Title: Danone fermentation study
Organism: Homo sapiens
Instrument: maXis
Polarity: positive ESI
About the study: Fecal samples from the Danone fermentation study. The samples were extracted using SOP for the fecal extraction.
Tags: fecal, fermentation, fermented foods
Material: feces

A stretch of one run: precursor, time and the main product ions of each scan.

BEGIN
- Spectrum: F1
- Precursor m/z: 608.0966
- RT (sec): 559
#Ion m/z;Int. [%]
605.4184;100
215.1458;83
117.0904;81
175.1311;71
81.0292;68
286.8596;65
177.1172;58
158.9651;55
305.8708;53
472.9016;53
569.1865;51
602.4160;45
605.4719;45
588.9126;43
226.9525;42
291.2183;42
90.9761;41
247.8292;41
206.8847;40
302.7104;39
END

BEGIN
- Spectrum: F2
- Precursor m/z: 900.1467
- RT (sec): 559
#Ion m/z;Int. [%]
226.9526;100
900.1540;76
679.4516;34
430.9035;33
873.0951;33
872.5760;32
566.8890;27
737.5001;24
588.5474;23
211.0926;21
795.5573;21
158.9639;19
841.2485;19
880.2842;19
587.5470;17
563.3668;17
215.1498;16
786.5391;16
842.2439;16
880.9565;16
764.5200;15
896.6023;15
796.5407;15
387.2480;15
175.1279;14
488.7820;14
117.0891;14
892.1183;14
621.4103;13
END

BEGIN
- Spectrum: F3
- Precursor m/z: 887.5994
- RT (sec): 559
#Ion m/z;Int. [%]
887.5974;100
226.9519;29
864.5923;13
885.6257;9
865.6132;7
99.0799;7
863.6113;7
273.1889;7
312.8370;7
175.1259;7
239.9678;6
362.9304;6
488.8607;6
117.0931;6
430.8134;6
764.1989;6
840.9111;6
885.1206;6
88.0468;6
215.1404;6
807.0489;6
417.2545;5
864.0966;5
865.0975;5
736.1583;5
315.1874;5
444.8356;5
575.4395;5
837.5576;5
884.6476;5
477.7981;5
719.6580;5
807.4511;5
821.9417;5
270.7056;5
855.8208;5
END

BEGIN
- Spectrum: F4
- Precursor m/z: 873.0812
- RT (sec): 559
#Ion m/z;Int. [%]
873.0815;100
870.1049;9
850.0754;8
849.5811;8
871.1065;7
870.5982;7
226.9514;5
850.5781;4
87.0448;3
820.5609;2
821.0571;2
566.8945;1
826.5658;1
362.9249;1
792.0325;1
827.5725;1
509.3149;1
430.9162;1
821.5704;1
869.5831;1
371.2380;1
709.7356;1
770.8714;1
216.9238;1
649.4116;1
844.5479;1
871.4749;1
139.0736;1
226.1139;1
625.9254;1
777.5275;1
843.5535;1
764.1875;1
END

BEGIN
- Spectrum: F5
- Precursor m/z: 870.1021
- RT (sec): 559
#Ion m/z;Int. [%]
850.0758;100
849.5823;91
870.0997;47
226.9507;46
850.5869;37
362.9261;20
87.0440;19
821.0656;18
868.5801;13
589.3472;10
866.5997;9
850.0137;9
851.0767;9
821.5598;9
820.5630;8
826.5711;8
158.9632;8
853.5750;8
822.5568;8
618.4221;7
502.3591;7
769.7043;7
101.0953;7
866.0687;7
211.0888;7
396.1547;7
523.3123;7
417.2433;6
430.9016;6
792.5245;6
849.4849;6
827.0867;6
764.5353;6
824.5374;6
175.1271;6
846.4561;6
END

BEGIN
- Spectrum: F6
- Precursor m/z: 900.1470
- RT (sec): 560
#Ion m/z;Int. [%]
900.1428;100
226.9509;82
880.6113;32
872.5823;27
158.9638;27
505.3306;24
880.9503;22
418.7919;21
430.9200;19
389.2473;18
679.4729;18
503.3157;18
302.2040;17
737.5102;17
873.0862;17
795.5538;16
563.3779;16
184.8846;15
229.1444;14
271.1534;14
619.4001;14
895.1320;14
566.8970;13
621.3988;13
621.4333;13
764.5286;13
90.9786;13
362.9437;13
447.3029;13
489.7772;13
879.0990;13
764.8387;13
498.8284;12
END

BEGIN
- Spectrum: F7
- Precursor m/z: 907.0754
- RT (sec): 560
#Ion m/z;Int. [%]
903.1286;100
903.6301;61
902.6249;44
904.1320;28
872.5802;14
873.0852;9
904.6396;9
226.9533;5
END

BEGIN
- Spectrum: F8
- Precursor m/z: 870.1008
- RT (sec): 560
#Ion m/z;Int. [%]
850.0846;100
849.5724;99
870.0974;93
226.9509;73
850.5777;58
87.0443;19
820.5536;16
821.0460;15
158.9651;15
851.0792;15
566.8844;14
821.5564;13
284.1576;13
866.0886;12
430.9149;12
851.5976;11
827.0651;11
867.5720;10
117.0885;10
99.0800;9
851.0162;9
287.1819;9
533.3356;8
294.9364;8
498.9129;8
634.8796;8
371.2388;7
827.6040;7
835.8336;7
851.5620;7
866.5994;7
200.9522;7
852.2075;7
826.5738;7
828.8442;7
844.0548;7
END

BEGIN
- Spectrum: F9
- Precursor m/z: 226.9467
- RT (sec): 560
#Ion m/z;Int. [%]
90.9768;100
158.9647;14
END

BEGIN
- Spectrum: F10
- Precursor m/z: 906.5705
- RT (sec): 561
#Ion m/z;Int. [%]
903.1284;100
902.6271;87
903.6288;66
904.1323;23
904.6326;11
872.5814;10
873.0766;9
873.5881;5
903.0396;4
END

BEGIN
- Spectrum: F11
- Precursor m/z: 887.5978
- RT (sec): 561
#Ion m/z;Int. [%]
887.6024;100
226.9510;22
864.5889;21
216.9237;18
885.6136;11
864.0854;11
117.0925;10
175.1323;10
90.9761;10
101.0971;8
865.1091;7
186.1304;7
418.7682;7
865.6147;7
884.1462;7
885.1326;7
583.8798;6
482.7597;6
609.7692;6
622.4228;6
885.2373;6
505.3542;6
175.9529;5
362.9264;5
516.8383;5
99.0876;5
299.7317;5
590.9285;5
822.1461;5
285.8143;5
331.2206;5
360.7497;5
363.9993;5
389.7794;5
409.7743;5
436.9824;5
END

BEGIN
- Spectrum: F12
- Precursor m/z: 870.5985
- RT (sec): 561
#Ion m/z;Int. [%]
870.6049;100
850.0782;89
849.5670;84
226.9499;55
850.5710;28
87.0460;22
362.9259;14
823.5521;14
851.0841;13
498.8977;13
820.5480;10
821.5569;10
417.2413;8
777.5362;8
867.6393;8
764.8641;8
858.7388;8
867.5690;8
734.4950;8
827.0838;8
99.0812;7
267.1743;7
203.1233;7
635.8685;7
786.0149;6
867.0779;6
821.0700;6
800.0278;6
822.5738;6
868.5730;6
559.5013;6
778.0218;6
858.5609;6
END

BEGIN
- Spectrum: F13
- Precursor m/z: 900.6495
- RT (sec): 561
#Ion m/z;Int. [%]
226.9505;100
900.6401;70
872.5804;46
216.9198;35
430.9092;34
621.4128;31
873.5737;25
320.8676;23
158.9659;23
898.9374;21
896.8896;21
498.8977;20
563.3895;20
233.1704;19
853.5931;19
873.0869;19
117.0893;18
352.8085;18
331.2157;17
880.9371;16
388.7970;15
737.4866;15
738.5024;14
389.2390;14
744.9951;14
362.9165;13
566.8877;13
849.5760;13
897.9481;13
END

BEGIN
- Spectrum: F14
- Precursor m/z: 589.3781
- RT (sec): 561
#Ion m/z;Int. [%]
587.5481;100
589.3840;79
90.9773;25
226.9510;18
184.8878;14
158.9706;13
216.9160;12
200.9577;11
352.8954;11
295.8552;10
413.3904;9
473.9110;9
354.8979;8
569.7972;8
87.0447;8
311.3451;8
243.9394;8
524.8296;8
229.1538;7
270.8922;7
182.8882;7
392.9255;7
421.8973;7
456.8455;7
150.0181;7
218.9922;7
249.1548;7
342.2166;7
175.0373;6
313.1061;6
518.2875;6
250.8988;6
573.3068;6
END

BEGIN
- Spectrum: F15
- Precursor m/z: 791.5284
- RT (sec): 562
#Ion m/z;Int. [%]
791.5359;100
764.8491;68
765.1968;58
764.5298;43
226.9492;32
789.5693;21
769.0138;14
765.8683;14
216.9241;13
765.5228;12
353.8134;11
352.8035;10
769.5211;10
158.9659;10
488.8776;10
452.8246;9
426.4582;9
789.1821;9
388.8485;9
787.7658;9
765.2856;8
789.0246;8
337.1195;8
498.8962;8
747.4600;8
137.1035;8
353.2494;8
367.8349;8
556.8602;8
769.4622;8
789.6422;8
115.0814;7
232.9734;7
603.0158;7
723.0233;7
101.0684;7
END

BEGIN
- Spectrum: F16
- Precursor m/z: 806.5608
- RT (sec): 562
#Ion m/z;Int. [%]
806.5569;100
226.9513;93
158.9659;37
362.9326;27
430.9110;24
783.1798;24
764.5198;22
764.8562;22
784.1962;19
803.5280;17
764.2024;16
803.2166;13
265.9668;12
802.6282;12
498.9030;12
803.2590;11
233.9142;10
294.9417;10
791.1624;10
165.1647;10
132.9791;10
566.8819;10
282.9225;9
498.8589;9
765.5178;9
760.5143;9
184.8901;8
365.1611;8
677.4475;8
760.5806;8
783.5455;8
487.3253;8
675.4556;8
189.1113;8
299.0432;8
337.1022;8
END

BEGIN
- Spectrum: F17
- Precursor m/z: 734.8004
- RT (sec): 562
#Ion m/z;Int. [%]
226.9484;100
158.9657;66
430.9150;65
365.1360;22
362.9270;20
90.9780;15
506.8972;15
690.4405;15
731.9895;14
734.7928;14
566.8907;14
184.8850;13
681.4644;12
317.2203;12
698.4482;12
361.2000;11
624.0926;11
364.9685;11
643.4452;11
227.9546;11
572.8362;11
130.9932;10
698.9730;10
436.2860;10
680.8077;10
216.8156;10
249.0305;10
258.9085;10
653.9305;10
301.2118;9
313.8260;9
732.4987;9
415.7805;9
732.3516;9
421.8001;8
498.8969;8
END

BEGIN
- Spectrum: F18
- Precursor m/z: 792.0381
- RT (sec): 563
#Ion m/z;Int. [%]
792.0332;100
226.9474;28
768.5305;20
420.8841;20
765.5244;16
158.9640;15
790.0698;14
184.8890;12
788.5421;10
765.8724;10
756.4912;10
765.2014;10
488.8627;9
747.4847;9
789.5707;9
587.5519;8
788.0475;8
354.8883;7
757.6288;7
789.9166;7
488.7635;7
353.7951;6
652.3074;6
769.1878;6
789.0730;6
789.9957;6
727.9476;6
742.5914;6
789.6832;6
352.8928;5
605.4854;5
556.7633;5
622.9476;5
722.4344;5
733.5081;5
741.3426;5
END

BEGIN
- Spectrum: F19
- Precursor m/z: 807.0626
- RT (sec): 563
#Ion m/z;Int. [%]
807.0618;100
226.9513;44
805.5204;17
804.0877;12
764.5375;11
782.8532;10
783.1894;8
802.8580;8
803.6371;8
765.5114;7
764.8851;6
804.6271;6
158.9632;6
765.1785;6
600.8796;6
786.6862;6
764.1829;5
805.0859;5
200.9509;5
603.8467;5
804.5568;5
705.4669;5
216.9260;5
322.2310;5
780.8546;5
802.9119;5
203.1319;4
311.9261;4
634.8630;4
702.9033;4
430.9106;4
778.0159;4
784.5508;4
674.3000;4
117.0915;4
498.9027;4
END

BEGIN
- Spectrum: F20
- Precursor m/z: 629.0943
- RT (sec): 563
#Ion m/z;Int. [%]
629.0987;100
158.9645;50
226.9504;38
609.4213;35
610.4158;32
609.7526;31
90.9767;22
227.9537;20
625.4141;18
625.9365;17
294.9380;17
626.9086;17
218.9138;16
465.2352;15
229.9896;13
585.4016;13
408.2299;13
186.1121;13
327.1916;13
610.0714;13
530.3608;12
586.3932;12
312.8263;12
273.2094;11
353.8149;11
555.4017;10
286.9877;10
625.6052;10
336.9287;10
490.8504;9
625.4922;9
627.5173;9
265.9699;9
428.0934;9
582.4662;9
609.0591;9
END

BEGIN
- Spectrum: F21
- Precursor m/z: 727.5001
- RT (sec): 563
#Ion m/z;Int. [%]
226.9503;100
685.4413;98
724.8084;85
320.8618;82
388.8443;59
725.1452;57
724.2390;47
686.4407;40
724.4983;38
725.4642;37
352.9025;37
158.9675;32
723.5894;29
420.7895;27
698.4465;26
300.1596;25
184.8868;24
723.8231;24
704.5115;24
430.9049;23
724.1708;23
326.8830;21
381.0018;20
698.9512;20
218.9122;19
317.9276;19
488.8633;18
554.8869;18
430.9352;18
525.7079;18
723.7372;18
524.8174;17
704.9756;17
320.7914;17
383.2671;17
420.8890;17
END

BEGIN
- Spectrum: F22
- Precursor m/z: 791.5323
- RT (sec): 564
#Ion m/z;Int. [%]
791.5305;100
764.8658;28
789.5533;13
226.9504;13
764.5308;11
765.5418;9
789.0654;8
765.1971;8
769.0188;7
216.9237;7
158.9635;6
488.8724;6
788.5546;6
765.8740;5
768.5286;5
764.1818;5
756.4912;5
787.5373;5
788.8382;4
157.1263;3
353.8096;3
90.9767;3
788.8846;3
624.8508;3
756.9973;3
764.5919;3
758.0088;3
721.2621;3
420.8848;3
454.8143;3
352.8911;3
592.8126;3
198.1177;3
431.9453;3
83.0841;2
END

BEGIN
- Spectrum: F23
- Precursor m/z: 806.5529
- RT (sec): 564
#Ion m/z;Int. [%]
806.5572;100
226.9502;19
782.8763;12
362.9295;10
783.8680;9
764.5231;9
802.5342;7
784.2080;6
158.9633;6
803.6102;6
786.0530;5
498.8890;5
430.9052;5
472.9020;4
175.1301;4
200.9525;4
783.4188;4
163.0003;3
420.7732;3
282.9550;3
783.5439;3
509.6939;3
566.8865;3
712.4830;3
737.5073;3
804.6692;3
783.1558;3
439.1521;3
264.2780;3
293.1996;3
507.8588;3
87.0436;3
243.9446;3
311.1751;3
338.1041;3
385.7582;3
END

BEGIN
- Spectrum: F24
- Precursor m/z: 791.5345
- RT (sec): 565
#Ion m/z;Int. [%]
791.5321;100
764.8586;15
765.1943;13
226.9522;10
789.5613;9
764.5274;9
789.0485;8
769.0311;7
765.5225;6
158.9638;6
420.8881;6
768.5266;6
789.8967;4
99.0823;4
157.1232;3
177.1191;3
338.2186;3
488.8978;3
789.8131;3
770.0303;3
322.2172;2
184.8913;2
362.9317;2
765.4773;2
787.5303;2
787.5804;2
773.8884;2
748.4974;2
556.8533;2
715.0970;2
370.7325;2
787.7852;2
592.8024;2
728.7974;2
187.1707;2
498.9091;2
END

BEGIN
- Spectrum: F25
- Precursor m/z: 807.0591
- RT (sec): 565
#Ion m/z;Int. [%]
807.0594;100
226.9530;14
805.5323;11
783.5309;7
162.9962;7
804.5910;7
158.9623;6
782.8516;5
803.5627;4
90.9729;4
157.1215;4
418.2677;4
783.8763;4
784.5327;4
184.8871;4
150.1282;4
351.2609;4
132.9833;3
474.2943;3
561.3715;3
804.0721;3
244.1630;3
783.2519;3
90.9639;3
805.0880;3
728.0025;3
313.2009;3
437.1789;3
619.3611;3
783.2140;3
803.6186;3
802.6318;3
805.3482;3
805.4826;3
151.1331;3
498.9037;3
END

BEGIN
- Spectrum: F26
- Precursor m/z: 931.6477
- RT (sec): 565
#Ion m/z;Int. [%]
931.6440;100
226.9519;30
901.6077;20
902.6230;19
844.0610;14
908.1190;13
352.8957;12
903.1307;11
929.6744;10
903.6568;8
216.9220;7
929.1694;7
226.9139;7
252.8744;7
430.9209;7
158.9599;6
228.9619;6
902.0016;6
625.8556;6
693.5631;6
907.5977;6
928.6526;6
301.2151;6
243.9447;5
117.0903;5
764.8699;5
902.5363;5
903.6122;5
265.0672;5
758.4656;5
464.7427;5
615.5856;5
896.1215;5
242.8474;5
284.8165;5
764.5118;5
END

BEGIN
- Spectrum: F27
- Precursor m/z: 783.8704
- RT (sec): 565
#Ion m/z;Int. [%]
764.5241;100
764.1954;91
783.8690;72
764.8605;34
781.5432;23
765.2042;19
293.2008;14
782.3537;13
781.2083;11
226.9519;11
780.5435;10
759.5150;10
767.7731;9
661.9395;7
765.0106;7
310.1962;7
352.8801;7
656.9340;7
765.5495;7
753.2713;7
781.8817;7
545.3661;7
768.1922;7
158.1228;6
420.8910;6
END

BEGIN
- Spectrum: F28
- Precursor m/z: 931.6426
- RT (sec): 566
#Ion m/z;Int. [%]
931.6425;100
226.9495;41
362.9254;17
902.0986;16
902.6275;16
929.6600;12
430.9187;8
162.9967;8
903.1275;8
929.1517;8
510.8807;7
184.8876;6
311.3052;6
903.6119;6
158.9628;6
927.6559;6
624.8244;6
908.1107;5
624.7703;5
901.5946;5
200.9483;5
488.7759;5
81.0283;5
879.0909;5
928.4944;5
706.9637;4
301.2194;4
845.0718;4
908.6540;4
593.0204;4
677.4527;4
815.6970;4
893.6115;4
911.6790;4
553.3715;4
899.1854;4
END

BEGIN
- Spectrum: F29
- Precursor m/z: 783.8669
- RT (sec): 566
#Ion m/z;Int. [%]
764.5289;100
764.8659;93
764.1924;89
226.9515;80
782.2103;38
765.2012;37
764.1387;25
252.8760;22
781.2075;21
781.8837;21
158.9621;21
430.9178;19
781.5167;16
763.8336;15
410.8642;14
81.0317;13
224.1778;13
780.5154;13
781.4807;13
157.1220;13
762.5054;12
775.3796;12
90.9757;12
760.8771;12
737.4807;11
780.5694;11
379.9185;11
574.3643;10
713.4686;10
764.0953;10
742.5831;10
END

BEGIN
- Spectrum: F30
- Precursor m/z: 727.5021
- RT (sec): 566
#Ion m/z;Int. [%]
226.9505;100
685.4399;95
725.1464;79
725.5031;59
320.8625;54
686.4439;47
724.4943;38
724.9955;34
184.8863;32
724.5958;30
216.9260;28
725.4303;28
705.4297;25
420.8827;23
725.2976;23
158.9592;23
556.8663;22
200.9545;21
524.8202;21
352.8832;21
724.8209;20
725.8362;19
675.4566;19
573.9675;18
681.7960;18
302.2113;18
385.2517;18
706.8239;18
253.8848;17
681.4534;17
710.4802;17
592.8063;16
420.7884;16
88.0427;15
622.4328;15
691.4828;15
END

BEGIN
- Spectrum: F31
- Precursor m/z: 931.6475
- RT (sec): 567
#Ion m/z;Int. [%]
931.6422;100
226.9516;20
902.0980;19
903.1066;8
90.9767;6
430.9077;6
929.6609;6
929.1765;5
844.5854;5
216.9203;4
901.6072;4
615.5856;4
764.5356;4
252.8769;4
624.8503;4
921.5956;4
927.7084;4
422.8893;4
902.6002;3
884.6039;3
844.0410;3
158.9603;3
764.8557;3
487.7371;3
928.1389;3
294.9395;3
556.7725;3
902.6470;3
362.9282;3
545.3600;3
750.5374;3
895.7969;3
859.2602;3
878.6011;3
886.1772;2
929.7357;2
END

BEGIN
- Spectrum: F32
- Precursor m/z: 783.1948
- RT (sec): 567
#Ion m/z;Int. [%]
783.1984;100
764.1838;100
764.8658;66
764.5279;58
226.9519;56
158.9644;28
779.5147;24
765.1993;19
672.1272;18
765.5311;18
781.2254;16
763.8536;16
780.5552;16
229.0113;15
359.2041;14
781.5531;13
365.1321;12
469.3777;12
80.9426;11
553.3715;11
776.2113;11
81.0345;11
235.1630;11
END

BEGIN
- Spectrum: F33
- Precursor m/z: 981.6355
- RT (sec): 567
#Ion m/z;Int. [%]
981.6375;100
901.5987;54
902.6220;42
226.9497;39
977.6793;30
979.6786;28
902.1140;27
158.9653;27
979.6434;23
978.6633;22
305.1103;21
184.8792;20
903.6306;20
904.1301;20
216.9218;19
337.1026;19
430.9167;19
200.9503;18
845.9825;18
880.5475;18
977.1776;18
977.3350;18
959.1746;17
311.9273;17
958.6426;17
243.9368;15
978.2737;14
606.6280;14
272.9700;13
481.8715;13
764.5259;13
976.9669;13
514.9595;12
691.9370;12
844.0453;12
914.1725;12
END

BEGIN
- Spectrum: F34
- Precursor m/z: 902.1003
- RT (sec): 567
#Ion m/z;Int. [%]
902.1026;100
899.6261;9
899.1196;8
226.9515;7
900.1252;6
879.0928;5
878.5828;4
899.2677;3
849.5784;3
879.6089;3
362.9302;2
87.0439;2
81.0322;2
175.1315;2
880.6065;2
880.2619;1
498.9065;1
430.9135;1
634.8893;1
881.6041;1
898.6371;1
900.2828;1
873.5727;1
566.8788;1
587.5457;1
185.1602;1
158.9604;1
899.9506;1
879.9248;1
105.9486;1
843.5677;1
873.0905;1
719.4872;1
900.4744;1
872.5696;1
898.4308;1
END

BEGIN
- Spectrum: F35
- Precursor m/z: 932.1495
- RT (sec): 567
#Ion m/z;Int. [%]
932.1470;100
930.6389;17
226.9503;16
901.6001;15
902.1046;13
902.6214;6
929.6575;6
903.1259;4
930.1796;3
362.9283;3
930.5234;3
929.1706;2
216.9205;2
563.3699;2
158.9682;2
206.1313;2
844.5703;2
684.6648;2
696.2142;2
928.6652;2
929.9132;2
844.0674;2
880.6168;2
578.9697;2
503.3034;1
524.8113;1
726.5193;1
428.9952;1
903.6346;1
90.9759;1
676.7955;1
896.1797;1
218.9179;1
482.1003;1
562.8984;1
814.4050;1
END

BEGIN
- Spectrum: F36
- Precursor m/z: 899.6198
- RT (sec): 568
#Ion m/z;Int. [%]
878.6061;100
899.6203;96
226.9535;77
879.0966;67
87.0442;59
879.6030;30
362.9240;27
880.2854;26
842.2468;24
90.9779;21
430.9113;19
850.0789;19
566.8839;16
284.8068;15
326.9029;14
299.1503;13
880.0948;13
498.8973;13
624.8538;13
191.7725;12
158.9620;12
226.8989;12
895.6180;12
203.1304;11
218.9214;11
836.5669;11
873.0591;11
856.9214;11
880.9827;10
896.4341;10
821.0626;10
880.5010;10
216.9233;9
896.4977;9
END

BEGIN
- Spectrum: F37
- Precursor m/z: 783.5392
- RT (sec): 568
#Ion m/z;Int. [%]
783.5388;100
764.2041;34
764.8568;29
764.5253;25
781.8868;18
781.2055;12
226.9489;11
779.5348;10
765.5229;9
781.5138;8
780.5406;8
99.0743;8
525.3380;8
765.1973;7
265.1917;7
754.1365;7
422.8874;7
515.3191;6
487.3096;6
544.9248;5
769.0504;5
243.9402;5
670.9111;5
765.8467;5
229.1460;5
306.1712;5
771.5081;5
END

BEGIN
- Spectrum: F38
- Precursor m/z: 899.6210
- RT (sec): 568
#Ion m/z;Int. [%]
899.6312;100
878.5981;96
879.0967;77
879.6012;34
158.9659;30
226.9509;28
87.0432;24
849.5737;21
430.9109;20
850.0906;18
880.2882;16
841.5751;16
203.1297;15
880.0996;14
880.9491;14
856.1113;14
880.6016;12
81.0321;12
897.6254;12
827.0759;11
498.9026;11
873.5710;10
313.1985;10
855.5939;10
243.9405;10
826.5750;10
200.9521;10
573.3696;10
216.9263;9
531.3289;9
285.8077;9
90.9786;9
566.8834;8
END

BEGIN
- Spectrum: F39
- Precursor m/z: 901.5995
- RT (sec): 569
#Ion m/z;Int. [%]
901.5986;100
899.6204;12
899.1190;9
878.5986;7
879.1043;6
226.9519;5
87.0442;3
849.5770;2
879.6097;2
899.2806;2
899.9554;1
880.9460;1
898.9215;1
880.5921;1
899.0311;1
566.8907;1
258.1647;1
587.5414;1
647.3914;1
294.9399;1
855.5873;1
430.9102;1
145.0846;1
216.9247;1
880.1058;1
880.2705;1
842.2512;1
899.8636;1
284.1615;1
850.5627;1
872.5770;1
362.9308;1
805.5244;1
881.5742;1
475.2968;1
897.6254;1
END

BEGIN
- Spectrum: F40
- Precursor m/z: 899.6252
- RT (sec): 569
#Ion m/z;Int. [%]
879.0960;100
878.5930;60
87.0430;45
226.9515;39
899.6190;39
879.5961;26
880.1014;20
849.5759;19
850.0819;17
158.9630;12
850.5573;11
200.1230;11
227.9502;10
880.5952;10
842.2484;9
203.1288;9
457.2858;9
820.5482;9
895.6243;9
216.9236;9
880.2754;8
897.6655;8
878.9792;8
881.5941;8
430.9179;8
465.2972;8
879.5408;7
879.6880;7
851.6899;7
342.9797;7
805.6652;7
END
